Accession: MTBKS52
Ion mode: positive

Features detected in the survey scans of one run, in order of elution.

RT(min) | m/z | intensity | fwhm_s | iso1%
10.42 | 100.010 | 8.1e0 | 9 | -
10.42 | 140.954 | 8.1e0 | 5 | -
10.42 | 704.818 | 8.1e0 | 2 | -
10.43 | 731.285 | 3.5e1 | 4 | -
10.43 | 171.991 | 1.6e1 | 4 | -
10.44 | 497.308 | 3.1e1 | 4 | -
10.44 | 115.967 | 2.5e1 | 8 | -
10.44 | 705.825 | 6.1e0 | 4 | -
10.44 | 279.243 | 4.1e0 | 4 | -
10.44 | 779.272 | 3.0e0 | 4 | -
10.44 | 112.961 | 1.5e1 | 10 | -
10.44 | 678.366 | 5.6e0 | 5 | -
10.45 | 391.286 | 8.4e0 | 4 | -
10.45 | 144.992 | 7.6e0 | 6 | -
10.45 | 101.072 | 5.9e0 | 5 | -
10.46 | 117.962 | 6.1e0 | 2 | -
10.47 | 128.951 | 3.7e1 | 13 | -
10.47 | 569.229 | 1.2e1 | 3 | 33
10.47 | 102.127 | 6.7e0 | 11 | -
10.47 | 284.921 | 5.1e0 | 3 | -
10.47 | 393.102 | 3.0e0 | 8 | -
10.49 | 705.308 | 1.4e1 | 5 | -
10.49 | 114.013 | 4.1e0 | 6 | -
10.49 | 137.962 | 4.1e0 | 4 | -
10.49 | 143.964 | 1.9e1 | 3 | -
10.50 | 497.310 | 3.9e1 | 4 | -
10.50 | 243.895 | 9.1e0 | 7 | -
10.50 | 159.959 | 7.7e0 | 5 | -
10.51 | 184.985 | 2.7e1 | 7 | -
10.51 | 309.207 | 1.2e1 | 7 | -
10.51 | 114.077 | 5.1e0 | 4 | -
10.51 | 499.308 | 4.1e0 | 5 | -
10.52 | 113.016 | 1.7e1 | 3 | -
10.52 | 677.384 | 1.3e1 | 7 | -
10.52 | 114.973 | 7.1e0 | 5 | -
10.53 | 117.937 | 7.9e0 | 4 | -
10.54 | 111.984 | 2.0e1 | 9 | -
10.54 | 140.994 | 1.8e1 | 7 | -
10.55 | 143.960 | 1.8e1 | 4 | -
10.55 | 245.877 | 5.2e0 | 4 | -
10.55 | 732.300 | 1.1e1 | 2 | -
10.56 | 159.969 | 1.8e1 | 4 | -
10.56 | 130.010 | 1.6e1 | 6 | -
10.56 | 207.017 | 2.0e0 | 5 | -
10.56 | 256.906 | 2.0e0 | 4 | -
10.57 | 475.168 | 3.0e0 | 3 | -
10.57 | 471.244 | 2.0e0 | 8 | -
10.58 | 102.090 | 5.1e0 | 4 | -
10.58 | 109.521 | 4.1e0 | 2 | -
10.58 | 728.297 | 3.0e0 | 5 | -
10.59 | 699.350 | 2.8e1 | 8 | -
10.60 | 100.010 | 1.2e1 | 3 | -
10.60 | 110.976 | 3.0e0 | 4 | -
10.60 | 139.989 | 2.7e1 | 15 | -
10.60 | 140.988 | 1.4e1 | 3 | -
10.61 | 113.012 | 1.5e1 | 6 | -
10.61 | 102.133 | 5.1e0 | 4 | -
10.61 | 278.906 | 3.0e0 | 4 | -
10.62 | 130.966 | 3.8e1 | 11 | -
10.62 | 156.995 | 5.4e0 | 6 | -
10.63 | 100.509 | 3.0e1 | 15 | -
10.63 | 165.985 | 1.3e1 | 4 | -
10.63 | 368.313 | 5.1e0 | 3 | -
10.63 | 391.281 | 4.2e0 | 4 | -
10.64 | 728.297 | 3.0e0 | 5 | -
10.65 | 139.993 | 2.9e1 | 3 | -
10.65 | 154.988 | 2.1e1 | 8 | -
10.65 | 143.041 | 2.0e0 | 6 | -
10.66 | 520.290 | 3.2e1 | 4 | -
10.66 | 412.214 | 5.1e0 | 4 | -
10.66 | 147.960 | 3.0e0 | 3 | -
10.66 | 730.280 | 3.1e1 | 7 | -
10.66 | 258.891 | 1.1e1 | 7 | -
10.66 | 112.555 | 3.0e0 | 6 | -
10.66 | 471.244 | 2.0e0 | 8 | -
10.67 | 169.978 | 1.8e1 | 5 | -
10.67 | 243.888 | 9.1e0 | 2 | -
10.67 | 124.958 | 4.4e0 | 3 | -
10.67 | 208.948 | 4.1e0 | 4 | -
10.68 | 169.975 | 1.1e1 | 5 | -
10.68 | 100.950 | 2.0e0 | 5 | -
10.69 | 130.004 | 9.1e0 | 5 | -
10.69 | 495.785 | 3.0e0 | 5 | -
10.70 | 111.982 | 1.8e1 | 8 | -
10.70 | 112.522 | 7.5e0 | 6 | -
10.70 | 101.513 | 6.1e0 | 3 | -
10.70 | 709.399 | 4.1e0 | 4 | -
10.71 | 184.986 | 2.9e1 | 7 | -
10.71 | 115.964 | 2.0e1 | 5 | -
10.71 | 354.278 | 2.0e1 | 6 | -
10.71 | 101.008 | 5.1e0 | 3 | -
10.71 | 368.151 | 8.1e0 | 8 | -
10.71 | 171.155 | 3.0e0 | 5 | -
10.71 | 204.971 | 3.0e0 | 4 | -
10.72 | 159.965 | 1.3e1 | 8 | -
10.72 | 472.208 | 2.0e0 | 5 | -
10.73 | 223.981 | 5.1e0 | 5 | -
10.74 | 139.024 | 4.0e0 | 4 | -
10.75 | 100.011 | 1.2e1 | 7 | -
10.75 | 165.985 | 1.2e1 | 5 | 18
10.76 | 139.989 | 3.1e1 | 10 | -
10.76 | 366.147 | 1.1e1 | 5 | -
10.76 | 477.270 | 9.1e0 | 5 | -
10.76 | 110.524 | 6.1e0 | 4 | -
10.76 | 204.971 | 3.0e0 | 4 | -
10.76 | 108.018 | 2.0e0 | 4 | -
10.77 | 731.298 | 2.0e1 | 4 | -
10.77 | 367.145 | 1.9e1 | 4 | -
10.77 | 158.002 | 1.9e1 | 8 | -
10.77 | 102.007 | 4.1e0 | 3 | -
10.77 | 572.279 | 3.0e0 | 4 | -
10.78 | 111.520 | 2.7e1 | 14 | -
10.78 | 112.517 | 1.5e1 | 2 | -
10.78 | 112.956 | 1.1e1 | 5 | -
10.79 | 131.934 | 2.0e0 | 4 | -
10.80 | 148.972 | 4.1e0 | 5 | -
10.80 | 137.988 | 3.0e0 | 3 | -
10.81 | 114.964 | 8.1e0 | 2 | -
10.81 | 165.981 | 7.1e0 | 4 | -
10.82 | 241.890 | 2.0e1 | 4 | -
10.82 | 140.991 | 1.3e1 | 4 | -
10.82 | 477.279 | 1.0e1 | 6 | -
10.82 | 161.968 | 4.1e0 | 6 | -
10.84 | 153.995 | 5.1e0 | 4 | -
10.84 | 270.882 | 4.9e0 | 3 | -
10.84 | 167.979 | 4.1e0 | 3 | -
10.84 | 478.255 | 3.0e0 | 5 | -
10.85 | 143.961 | 2.5e1 | 15 | -
10.85 | 114.972 | 9.1e0 | 4 | -
10.85 | 137.959 | 5.1e0 | 4 | -
10.86 | 519.331 | 2.7e1 | 3 | -
10.86 | 141.000 | 1.4e1 | 4 | -
10.88 | 165.991 | 6.1e0 | 4 | -
10.89 | 163.986 | 4.1e0 | 4 | -
10.90 | 278.223 | 3.5e1 | 9 | -
10.90 | 159.966 | 1.3e1 | 5 | -
10.91 | 101.069 | 1.4e1 | 5 | -
10.91 | 196.002 | 4.1e0 | 3 | -
10.92 | 139.989 | 3.5e1 | 13 | -
10.92 | 259.215 | 4.1e0 | 5 | -
10.92 | 100.952 | 3.0e0 | 5 | -
10.92 | 352.154 | 2.0e0 | 7 | -
10.93 | 101.506 | 7.1e0 | 3 | -
10.93 | 143.000 | 6.1e0 | 3 | -
10.94 | 101.073 | 1.1e1 | 7 | -
10.94 | 286.888 | 3.0e0 | 4 | -
10.94 | 221.051 | 2.0e0 | 5 | -
10.95 | 128.951 | 3.5e1 | 6 | -
10.95 | 140.954 | 6.7e0 | 8 | -
10.95 | 559.179 | 6.1e0 | 6 | -
10.95 | 110.518 | 5.1e0 | 3 | -
10.96 | 113.015 | 1.9e1 | 9 | -
10.96 | 487.241 | 1.3e1 | 12 | -
10.96 | 112.516 | 1.1e1 | 3 | -
10.97 | 494.314 | 5.1e0 | 5 | -
10.97 | 116.970 | 2.0e0 | 6 | -
10.98 | 184.981 | 2.7e1 | 9 | -
10.98 | 111.519 | 2.6e1 | 16 | -
10.98 | 138.969 | 3.7e0 | 4 | -
10.98 | 259.204 | 5.1e0 | 5 | -
10.98 | 109.100 | 3.0e0 | 3 | -
10.99 | 505.263 | 1.8e1 | 6 | -
10.99 | 114.978 | 8.6e0 | 6 | -
10.99 | 101.067 | 8.3e0 | 6 | -
10.99 | 125.966 | 6.1e0 | 9 | -
10.99 | 473.242 | 3.0e0 | 3 | -
11.00 | 527.247 | 6.1e0 | 4 | -
11.01 | 114.019 | 9.1e0 | 5 | -
11.01 | 145.971 | 7.9e0 | 7 | -
11.01 | 102.023 | 7.7e0 | 3 | -
11.01 | 102.126 | 6.7e0 | 3 | -
11.02 | 112.468 | 2.0e0 | 3 | -
11.03 | 184.986 | 3.0e1 | 7 | -
11.04 | 111.981 | 2.1e1 | 8 | -
11.04 | 315.201 | 1.1e1 | 6 | -
11.04 | 241.885 | 2.4e1 | 9 | -
11.04 | 244.880 | 2.0e0 | 5 | -
11.05 | 117.961 | 1.1e1 | 8 | -
11.05 | 101.506 | 4.1e0 | 3 | -
11.05 | 368.298 | 2.0e0 | 4 | -
11.06 | 337.270 | 1.5e1 | 8 | -
11.06 | 113.018 | 1.1e1 | 6 | -
11.06 | 139.029 | 2.0e0 | 5 | -
11.08 | 352.144 | 2.0e0 | 4 | -
11.09 | 158.008 | 1.4e1 | 6 | -
11.09 | 130.003 | 7.1e0 | 6 | -
11.09 | 116.973 | 5.1e0 | 5 | -
11.09 | 110.519 | 4.1e0 | 4 | -
11.10 | 102.011 | 3.9e0 | 4 | -
11.11 | 140.993 | 1.9e1 | 4 | -
11.11 | 147.946 | 7.1e0 | 5 | -
11.13 | 186.954 | 3.4e1 | 3 | -
11.13 | 452.243 | 1.8e1 | 4 | -
11.13 | 102.126 | 7.1e0 | 5 | -
11.13 | 114.960 | 6.2e0 | 4 | -
11.13 | 112.088 | 5.1e0 | 5 | -
11.14 | 360.249 | 9.1e0 | 7 | -
11.14 | 619.257 | 9.1e0 | 4 | -
11.14 | 213.896 | 5.1e0 | 6 | -
11.15 | 199.988 | 7.1e0 | 6 | -
